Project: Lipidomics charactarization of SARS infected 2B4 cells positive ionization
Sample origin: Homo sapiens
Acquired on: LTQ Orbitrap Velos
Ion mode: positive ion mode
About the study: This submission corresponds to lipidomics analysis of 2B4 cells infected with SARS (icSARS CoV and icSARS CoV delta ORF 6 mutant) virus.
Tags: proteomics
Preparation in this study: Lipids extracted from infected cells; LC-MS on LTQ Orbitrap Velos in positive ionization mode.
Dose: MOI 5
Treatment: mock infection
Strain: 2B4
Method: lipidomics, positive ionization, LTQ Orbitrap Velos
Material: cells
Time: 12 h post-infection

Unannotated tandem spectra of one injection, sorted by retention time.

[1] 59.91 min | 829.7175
mass/charge | Height
829.7197 | 11
811.7341 | 18
688.6848 | 24
630.5903 | 2
573.4930 | 2
184.9995 | 3
184.0265 | 100

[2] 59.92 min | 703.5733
mass/charge | Height
685.5820 | 18
365.2373 | 11
364.2682 | 11
340.2746 | 2
339.3273 | 2
184.0335 | 100

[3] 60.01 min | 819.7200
mass/charge | Height
801.7134 | 11
800.7222 | 6
760.6275 | 3
634.5994 | 3
463.1867 | 4
185.9492 | 7
184.9514 | 23
183.9613 | 100

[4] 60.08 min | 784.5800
mass/charge | Height
767.5101 | 3
766.6662 | 4
725.5287 | 53
724.5012 | 20
643.5880 | 6
621.7119 | 2
601.5196 | 7
600.5568 | 3
599.4951 | 4
511.4504 | 2
446.2888 | 4
408.4081 | 2
393.2774 | 4
392.2599 | 9
390.2615 | 5
184.9553 | 4
183.9841 | 100

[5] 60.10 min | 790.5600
mass/charge | Height
731.5159 | 3
649.6059 | 12
605.5853 | 100
185.0038 | 3
184.0307 | 18

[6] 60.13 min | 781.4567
mass/charge | Height
764.3210 | 29
722.5314 | 3
721.5703 | 5
657.6643 | 8
656.6647 | 14
640.5832 | 3
420.3172 | 2
407.3951 | 100
392.2535 | 4
389.3936 | 42
339.9890 | 13
184.0046 | 3

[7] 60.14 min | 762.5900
mass/charge | Height
762.5856 | 5
577.5269 | 10
186.0089 | 8
185.0026 | 20
184.0166 | 100

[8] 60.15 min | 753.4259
mass/charge | Height
736.4423 | 33
735.6768 | 34
734.6447 | 4
710.6225 | 6
709.5427 | 7
697.5884 | 5
696.7405 | 3
629.6974 | 4
612.6572 | 12
393.2916 | 57
392.2914 | 65
390.3090 | 6
379.3785 | 100
365.2317 | 9
364.2400 | 9
362.2583 | 16
361.3279 | 49
339.9857 | 16

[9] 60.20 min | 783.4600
mass/charge | Height
766.4724 | 45
765.7650 | 15
724.5424 | 96
723.5309 | 100
658.6907 | 6
642.7437 | 7
600.4993 | 20
599.5811 | 22
409.4163 | 88
408.4112 | 53
407.3814 | 96
391.4686 | 29
390.3995 | 16
389.3982 | 36
341.9388 | 11
341.0043 | 8
339.9812 | 13
184.0277 | 64

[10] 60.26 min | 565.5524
mass/charge | Height
548.4314 | 10
547.4777 | 19
341.2944 | 7
327.3115 | 7
309.2764 | 100
297.2279 | 28
291.2915 | 31
281.2658 | 22
253.2224 | 38
239.2307 | 16
211.2387 | 8
197.1632 | 18
183.1324 | 19
169.1324 | 22
155.0950 | 17
141.1503 | 18
127.1519 | 14
113.0881 | 8

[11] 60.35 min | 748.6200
mass/charge | Height
730.5300 | 14
705.4801 | 4
607.5931 | 19
606.6492 | 2
563.5331 | 4
390.2562 | 5
385.2658 | 24
364.2309 | 64
266.2403 | 2
186.0474 | 2
185.0022 | 8
184.0082 | 100

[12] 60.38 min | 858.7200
mass/charge | Height
858.7203 | 7
841.7752 | 3
840.7061 | 9
816.7131 | 4
815.6565 | 7
800.6863 | 3
799.5629 | 6
771.5176 | 9
717.7084 | 36
716.7833 | 4
674.6958 | 4
673.5914 | 11
599.5388 | 6
577.5392 | 6
282.9609 | 13
186.0151 | 4
185.0313 | 19
184.0198 | 100

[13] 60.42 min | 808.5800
mass/charge | Height
791.5908 | 8
790.6406 | 7
765.6071 | 34
750.4802 | 11
749.5209 | 95
667.6127 | 12
646.5870 | 5
628.6750 | 12
625.5972 | 17
551.5516 | 4
549.4609 | 8
537.4847 | 20
535.4480 | 8
523.4700 | 5
448.3234 | 15
420.3257 | 9
392.2078 | 6
183.9933 | 100

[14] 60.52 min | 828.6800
mass/charge | Height
811.6218 | 3
810.6432 | 10
785.6367 | 3
770.5666 | 3
769.5004 | 14
687.6614 | 79
666.7038 | 33
645.6645 | 2
643.5794 | 5
629.5822 | 27
628.5616 | 3
184.9649 | 2
184.0179 | 100

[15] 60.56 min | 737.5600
mass/charge | Height
720.6274 | 46
719.5494 | 44
702.5792 | 100
681.6816 | 78
679.5371 | 8
663.5229 | 8
639.5552 | 13
613.5704 | 56
601.3980 | 17
591.6825 | 36
520.4721 | 9
475.3832 | 21
466.4493 | 9
438.4485 | 11
319.2894 | 9
263.2541 | 39
185.1021 | 12
184.0380 | 40

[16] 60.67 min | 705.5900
mass/charge | Height
687.5956 | 10
579.3813 | 20
453.1911 | 2
185.0046 | 5
184.0298 | 100

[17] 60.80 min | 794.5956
mass/charge | Height
777.6221 | 4
776.5771 | 5
738.6827 | 4
737.6390 | 3
735.5741 | 24
670.8188 | 5
653.6087 | 69
652.8728 | 3
648.7762 | 3
647.6598 | 3
614.6595 | 9
549.5356 | 7
537.5539 | 4
535.5853 | 4
523.5206 | 20
521.5304 | 6
495.5325 | 4
184.0415 | 100

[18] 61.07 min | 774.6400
mass/charge | Height
756.6497 | 3
731.5106 | 10
633.5946 | 14
589.5617 | 2
390.2747 | 11
385.2345 | 4
185.0081 | 3
184.0195 | 100

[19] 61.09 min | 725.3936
mass/charge | Height
708.4075 | 28
707.5942 | 40
706.9222 | 5
682.5109 | 7
681.5948 | 3
669.5463 | 4
667.1947 | 3
666.4915 | 89
627.6583 | 9
601.5401 | 9
542.5915 | 3
365.2447 | 85
364.2328 | 100
362.2789 | 30
361.2495 | 26
351.3202 | 44
339.9887 | 9
333.3387 | 10

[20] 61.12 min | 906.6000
mass/charge | Height
906.5924 | 58
889.7504 | 9
888.5920 | 11
847.7538 | 16
846.4846 | 4
821.6412 | 15
782.6862 | 4
770.6293 | 17
765.7920 | 61
723.8451 | 9
646.4738 | 8
645.6011 | 4
624.5630 | 3
605.6111 | 4
429.0451 | 8
283.1321 | 5
185.0656 | 4
183.9924 | 100

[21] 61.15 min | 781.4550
mass/charge | Height
764.4420 | 24
763.6833 | 5
722.5233 | 5
721.5661 | 8
657.7425 | 3
656.6735 | 6
420.3884 | 2
407.3888 | 100
393.2973 | 3
392.2742 | 3
389.3831 | 38
339.9714 | 13
184.0070 | 4

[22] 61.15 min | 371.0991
mass/charge | Height
355.0683 | 39
339.0375 | 2
301.0577 | 2
299.0598 | 6
285.0084 | 100
281.0496 | 4
268.9773 | 8
266.9979 | 4
167.0548 | 2
149.0440 | 6
91.0571 | 15

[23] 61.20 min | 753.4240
mass/charge | Height
736.4451 | 37
735.6649 | 41
734.6378 | 5
710.6503 | 5
709.5417 | 6
697.5912 | 13
696.6573 | 5
694.5468 | 5
612.5716 | 14
393.2890 | 76
392.3038 | 80
390.3713 | 9
379.3755 | 100
365.3398 | 9
364.2430 | 14
362.2562 | 21
361.3186 | 48
339.9859 | 20

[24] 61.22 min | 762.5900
mass/charge | Height
621.6198 | 16
577.5305 | 26
378.2236 | 2
186.0197 | 8
184.9991 | 22
184.0053 | 100

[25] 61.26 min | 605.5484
mass/charge | Height
605.5540 | 100
588.5299 | 2
587.5127 | 5
549.5132 | 3
531.5094 | 9
341.2775 | 6
323.3532 | 2
321.2985 | 10
267.2181 | 20
266.1812 | 4
265.1927 | 51
249.2066 | 4
247.1811 | 9
165.0739 | 3
151.1400 | 3
149.0555 | 3
137.0353 | 3
135.0667 | 3

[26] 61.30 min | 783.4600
mass/charge | Height
600.5019 | 8
599.4986 | 6
578.5200 | 5
577.5173 | 4
185.0763 | 10
184.0727 | 100
146.9813 | 24

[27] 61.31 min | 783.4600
mass/charge | Height
766.5482 | 4
765.6169 | 3
724.5288 | 67
723.5251 | 100
642.6131 | 4
600.5353 | 13
599.5221 | 16
409.4357 | 6
408.4065 | 4
407.4019 | 7
391.4117 | 2
185.0295 | 5
184.0139 | 44

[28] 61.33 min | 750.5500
mass/charge | Height
733.6142 | 2
732.5492 | 35
707.5552 | 5
626.6519 | 5
609.5476 | 13
392.2842 | 25
390.2498 | 67
387.2793 | 43
386.2649 | 2
366.3862 | 2
365.2405 | 6
364.2473 | 100
361.2540 | 17
359.2330 | 7
185.0248 | 3
184.0185 | 9

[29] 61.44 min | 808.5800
mass/charge | Height
791.5760 | 9
790.5597 | 13
765.6518 | 8
750.5965 | 6
749.5403 | 87
667.6320 | 12
628.7027 | 11
625.5627 | 18
563.5479 | 6
551.5349 | 5
549.4661 | 11
537.5015 | 34
535.4854 | 13
523.4922 | 6
509.4673 | 6
448.3462 | 10
420.4003 | 8
183.9969 | 100

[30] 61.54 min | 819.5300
mass/charge | Height
802.5115 | 15
801.6804 | 8
800.7358 | 11
760.6671 | 6
759.5599 | 9
695.7250 | 8
678.6608 | 8
673.7739 | 7
634.6740 | 11
548.4979 | 4
547.4977 | 4
481.0286 | 3
463.4275 | 100
445.4836 | 48
321.9849 | 10
185.9910 | 4
185.0246 | 17
184.0268 | 94
